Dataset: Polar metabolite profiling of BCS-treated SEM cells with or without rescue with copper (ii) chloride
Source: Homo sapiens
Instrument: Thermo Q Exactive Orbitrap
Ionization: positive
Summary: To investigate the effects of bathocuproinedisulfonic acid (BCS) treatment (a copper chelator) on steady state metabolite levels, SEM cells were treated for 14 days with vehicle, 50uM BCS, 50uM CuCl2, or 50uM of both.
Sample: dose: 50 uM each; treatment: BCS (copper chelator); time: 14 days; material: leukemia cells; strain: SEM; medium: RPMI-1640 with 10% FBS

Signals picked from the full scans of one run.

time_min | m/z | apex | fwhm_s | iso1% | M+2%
8.27 | 220.081 | 1.3e6 | 25 | - | -
8.27 | 270.148 | 9.6e5 | 16 | - | -
8.27 | 232.081 | 9.3e5 | 29 | - | -
8.27 | 130.050 | 8.8e5 | 19 | - | -
8.27 | 448.049 | 8.8e5 | 12 | - | -
8.30 | 337.030 | 1.7e7 | 10 | 13 | 9
8.30 | 344.993 | 2.2e6 | 7 | - | -
8.30 | 319.019 | 2.0e6 | 10 | 15 | -
8.30 | 258.044 | 2.0e6 | 7 | - | -
8.30 | 203.055 | 1.8e6 | 10 | - | -
8.30 | 250.092 | 1.6e6 | 10 | 9 | -
8.30 | 214.032 | 1.5e6 | 9 | - | -
8.30 | 102.128 | 1.5e6 | 12 | - | -
8.30 | 218.066 | 1.3e6 | 10 | - | -
8.30 | 336.052 | 1.2e6 | 12 | - | -
8.30 | 499.056 | 1.1e6 | 10 | - | -
8.30 | 200.055 | 1.0e6 | 9 | - | -
8.30 | 148.060 | 9.7e5 | 19 | - | -
8.30 | 174.040 | 9.4e5 | 21 | - | -
8.30 | 280.102 | 8.7e5 | 9 | - | -
8.32 | 217.082 | 1.5e7 | 10 | 8 | 1
8.32 | 165.087 | 4.4e6 | 15 | 6 | -
8.32 | 303.068 | 3.2e6 | 12 | 10 | -
8.32 | 298.112 | 1.6e6 | 7 | - | -
8.32 | 293.098 | 8.9e5 | 10 | - | -
8.32 | 202.071 | 8.7e5 | 16 | - | -
8.35 | 74.096 | 1.1e6 | 21 | - | -
8.37 | 258.110 | 1.6e6 | 13 | - | -
8.37 | 319.076 | 1.2e6 | 10 | 12 | -
8.37 | 196.073 | 9.6e5 | 9 | - | -
8.47 | 231.097 | 1.4e6 | 11 | 9 | -
8.50 | 141.999 | 1.5e6 | 15 | - | -
8.50 | 285.058 | 1.3e6 | 11 | 13 | -
8.52 | 252.144 | 9.2e5 | 13 | 20 | -
8.55 | 219.097 | 1.1e7 | 13 | 8 | 1
8.55 | 201.087 | 1.7e6 | 13 | 9 | -
8.60 | 332.094 | 4.7e6 | 10 | 10 | -
8.62 | 74.060 | 2.4e6 | 6 | - | -
8.64 | 125.076 | 1.7e7 | 6 | - | -
8.64 | 310.112 | 7.0e6 | 10 | 13 | -
8.64 | 274.092 | 3.7e6 | 10 | 10 | -
8.64 | 292.102 | 2.4e6 | 10 | 12 | -
8.67 | 120.065 | 3.3e7 | 10 | 5 | 1
8.67 | 233.077 | 1.3e7 | 9 | 8 | 1
8.67 | 102.055 | 4.8e6 | 10 | 4 | -
8.67 | 215.066 | 2.7e6 | 10 | 8 | -
8.67 | 107.065 | 2.4e6 | 9 | - | -
8.67 | 78.067 | 1.8e6 | 10 | - | -
8.67 | 189.037 | 1.5e6 | 9 | - | -
8.67 | 247.092 | 1.2e6 | 10 | 9 | -
8.67 | 441.170 | 1.1e6 | 9 | 19 | -
8.69 | 363.069 | 2.6e6 | 10 | 13 | -
8.69 | 358.114 | 2.1e6 | 9 | 9 | -
8.69 | 114.091 | 1.6e6 | 10 | - | -
8.69 | 460.146 | 1.5e6 | 9 | 17 | 9
8.72 | 132.066 | 1.8e8 | 10 | 6 | 1
8.72 | 86.060 | 4.2e6 | 9 | 4 | -
8.72 | 472.145 | 1.2e6 | 9 | 29 | -
8.74 | 114.055 | 1.3e6 | 10 | - | -
8.77 | 94.062 | 1.7e6 | 6 | - | -
8.79 | 90.055 | 9.6e6 | 7 | 4 | -
8.79 | 122.096 | 1.5e6 | 262 | - | -
8.79 | 251.124 | 1.2e6 | 13 | - | -
8.82 | 258.110 | 3.0e8 | 15 | 9 | 1
8.82 | 132.076 | 4.1e7 | 10 | 5 | 1
8.82 | 184.073 | 1.8e6 | 15 | - | -
8.82 | 124.999 | 1.6e6 | 10 | - | -
8.82 | 259.108 | 1.0e6 | 15 | - | -
8.84 | 280.091 | 4.5e6 | 9 | 9 | -
8.86 | 90.055 | 1.1e7 | 12 | 3 | -
8.86 | 94.062 | 4.4e6 | 10 | - | -
8.89 | 336.086 | 3.4e6 | 12 | 10 | -
8.89 | 362.082 | 1.1e6 | 10 | - | -
8.91 | 441.161 | 2.9e7 | 10 | 20 | 3
8.91 | 129.066 | 2.0e6 | 12 | - | -
8.96 | 244.081 | 6.8e6 | 25 | 10 | 1
8.96 | 666.129 | 2.6e6 | 12 | 25 | 4
8.96 | 323.094 | 2.1e6 | 12 | 11 | 6
8.99 | 248.035 | 1.3e6 | 7 | - | -
8.99 | 228.111 | 8.8e5 | 10 | - | -
9.01 | 126.022 | 3.3e7 | 12 | 2 | 5
9.01 | 170.058 | 1.3e7 | 13 | 4 | -
9.01 | 251.036 | 1.5e6 | 10 | - | -
9.01 | 214.071 | 1.2e6 | 40 | 12 | -
9.01 | 773.069 | 1.0e6 | 9 | 21 | 25
9.01 | 148.004 | 9.7e5 | 15 | - | -
9.06 | 189.196 | 3.2e6 | 28 | 10 | -
9.06 | 149.023 | 2.6e6 | 154 | - | -
9.09 | 84.044 | 7.4e6 | 6 | - | -
9.11 | 101.071 | 2.5e6 | 7 | 6 | -
9.11 | 130.045 | 1.5e6 | 10 | - | -
9.14 | 348.069 | 5.6e6 | 12 | 12 | 3
9.14 | 146.092 | 2.3e6 | 12 | 4 | -
9.16 | 130.050 | 2.2e8 | 13 | 0 | 1
9.16 | 147.076 | 2.2e8 | 13 | 6 | 1
9.16 | 104.107 | 2.1e7 | 19 | 5 | -
9.16 | 131.053 | 1.3e7 | 13 | 2 | -
9.16 | 169.058 | 4.4e6 | 12 | 7 | -
9.16 | 171.076 | 3.1e6 | 15 | 8 | -
9.16 | 148.073 | 1.5e6 | 15 | - | -
9.24 | 664.113 | 6.9e6 | 10 | 26 | -
9.24 | 342.101 | 9.1e5 | 13 | - | -
9.31 | 263.087 | 4.4e6 | 10 | 10 | 1
9.33 | 133.061 | 2.7e7 | 12 | 5 | 1
9.33 | 155.043 | 4.7e6 | 12 | 5 | -
9.33 | 90.055 | 2.6e6 | 10 | - | -
9.33 | 87.055 | 1.7e6 | 12 | - | -
9.33 | 116.034 | 9.6e5 | 12 | - | -
9.36 | 249.108 | 9.9e5 | 40 | - | -
9.43 | 104.071 | 5.6e6 | 12 | 4 | -
9.43 | 190.071 | 1.0e6 | 10 | - | -
9.43 | 87.044 | 1.0e6 | 10 | - | -
9.43 | 86.060 | 9.0e5 | 12 | - | -
9.48 | 84.044 | 5.0e6 | 4 | - | -
9.48 | 102.055 | 4.0e6 | 4 | - | -
9.48 | 118.086 | 2.4e6 | 13 | 7 | -
9.51 | 333.085 | 5.1e6 | 30 | 12 | 5
9.51 | 106.050 | 3.6e6 | 6 | - | -
9.51 | 302.097 | 1.4e6 | 13 | 14 | -
9.53 | 252.107 | 2.1e6 | 10 | 11 | -
9.53 | 76.039 | 1.7e6 | 12 | - | -
9.53 | 355.067 | 1.0e6 | 25 | - | -
9.53 | 229.082 | 8.8e5 | 12 | - | -
9.56 | 148.060 | 2.7e8 | 10 | 6 | 1
9.56 | 84.044 | 1.4e7 | 12 | 5 | -
9.56 | 102.055 | 1.2e7 | 9 | 4 | -
9.56 | 170.042 | 1.8e6 | 9 | - | -
9.56 | 171.076 | 1.6e6 | 12 | 9 | -
9.56 | 131.034 | 1.1e6 | 10 | - | -
9.58 | 130.050 | 1.1e8 | 10 | 5 | 1
9.58 | 212.095 | 2.2e7 | 13 | 7 | 4
9.58 | 154.074 | 1.0e7 | 10 | - | -
9.58 | 136.064 | 2.7e6 | 10 | - | -
9.58 | 238.045 | 1.3e6 | 9 | - | -
9.58 | 110.057 | 1.2e6 | 13 | - | -
9.58 | 149.057 | 1.0e6 | 10 | - | -
9.61 | 216.063 | 4.7e6 | 9 | 8 | -
9.63 | 340.026 | 9.9e5 | 7 | - | -
9.66 | 156.042 | 2.0e6 | 13 | - | -
9.66 | 222.029 | 1.4e6 | 13 | - | -
9.66 | 399.127 | 1.2e6 | 7 | - | -
9.68 | 206.055 | 6.3e6 | 15 | 5 | -
9.68 | 125.000 | 3.3e6 | 6 | - | -
9.71 | 339.106 | 5.9e6 | 12 | 10 | -
9.71 | 395.159 | 2.7e6 | 13 | 12 | -
9.71 | 185.070 | 1.8e6 | 15 | - | -
9.71 | 265.111 | 1.3e6 | 28 | - | -
9.71 | 399.073 | 8.8e5 | 12 | - | -
9.73 | 184.073 | 5.8e8 | 22 | 6 | 1
9.73 | 367.137 | 1.1e8 | 10 | 11 | 2
9.73 | 427.104 | 8.0e6 | 10 | 12 | -
9.73 | 114.091 | 1.7e6 | 670 | 9 | -
9.73 | 550.206 | 1.0e6 | 7 | - | -
9.73 | 98.984 | 9.4e5 | 13 | - | -
9.76 | 389.120 | 1.9e6 | 10 | - | -
9.76 | 242.126 | 1.2e6 | 12 | - | -
9.83 | 176.103 | 1.5e6 | 12 | - | -
9.86 | 262.050 | 1.8e7 | 31 | 3 | 3
9.86 | 159.076 | 1.2e6 | 12 | - | -
9.88 | 399.143 | 6.2e6 | 19 | 16 | 4
9.88 | 688.129 | 5.4e6 | 12 | 25 | 13
9.88 | 139.055 | 1.6e6 | 15 | - | -
9.88 | 185.071 | 1.2e6 | 12 | - | -
9.88 | 134.045 | 1.1e6 | 16 | - | -
9.93 | 321.092 | 1.6e6 | 12 | 13 | -
9.95 | 505.069 | 1.2e8 | 13 | 21 | 8
9.98 | 173.021 | 1.5e7 | 12 | 3 | 1
9.98 | 508.072 | 1.1e7 | 13 | 15 | 8
9.98 | 98.984 | 4.4e6 | 15 | - | -
9.98 | 306.074 | 4.4e6 | 10 | 11 | 5
9.98 | 475.094 | 2.3e6 | 15 | 19 | 9
10.00 | 527.051 | 2.6e6 | 16 | - | -
10.05 | 195.003 | 1.3e6 | 19 | - | -
10.08 | 263.087 | 2.0e6 | 13 | 11 | -
10.08 | 250.092 | 1.2e6 | 18 | 10 | -
10.13 | 166.071 | 3.4e7 | 13 | 6 | 1
10.13 | 102.128 | 1.2e6 | 148 | - | -
10.17 | 128.143 | 9.2e5 | 126 | - | -
10.20 | 428.035 | 6.5e6 | 13 | 10 | -
10.25 | 189.196 | 2.8e6 | 73 | 10 | -
10.25 | 608.088 | 1.3e6 | 12 | 21 | 6
10.25 | 340.026 | 1.0e6 | 19 | 11 | 7
10.35 | 88.112 | 1.9e6 | 123 | 6 | -
10.37 | 249.045 | 1.4e6 | 15 | - | -
10.40 | 275.087 | 1.7e6 | 11 | 12 | -
10.55 | 263.124 | 1.1e6 | 14 | 10 | -
10.63 | 207.061 | 7.4e6 | 17 | 6 | 1
10.65 | 128.034 | 8.5e6 | 10 | 5 | -
10.65 | 149.023 | 2.3e6 | 14 | - | -
10.65 | 335.073 | 1.6e6 | 10 | 9 | -
10.65 | 145.061 | 9.2e5 | 10 | - | -
10.68 | 203.053 | 1.3e7 | 10 | 6 | 1
10.68 | 244.079 | 2.2e6 | 10 | 9 | -
10.68 | 144.982 | 1.6e6 | 214 | 5 | 42
10.68 | 234.077 | 9.9e5 | 15 | 8 | 24
10.80 | 149.023 | 2.3e6 | 9 | - | -
10.98 | 273.037 | 1.4e6 | 17 | 6 | 9
11.00 | 261.072 | 2.6e6 | 11 | 11 | 3
11.03 | 231.011 | 1.3e6 | 9 | - | -
11.05 | 365.081 | 9.1e5 | 34 | 12 | -
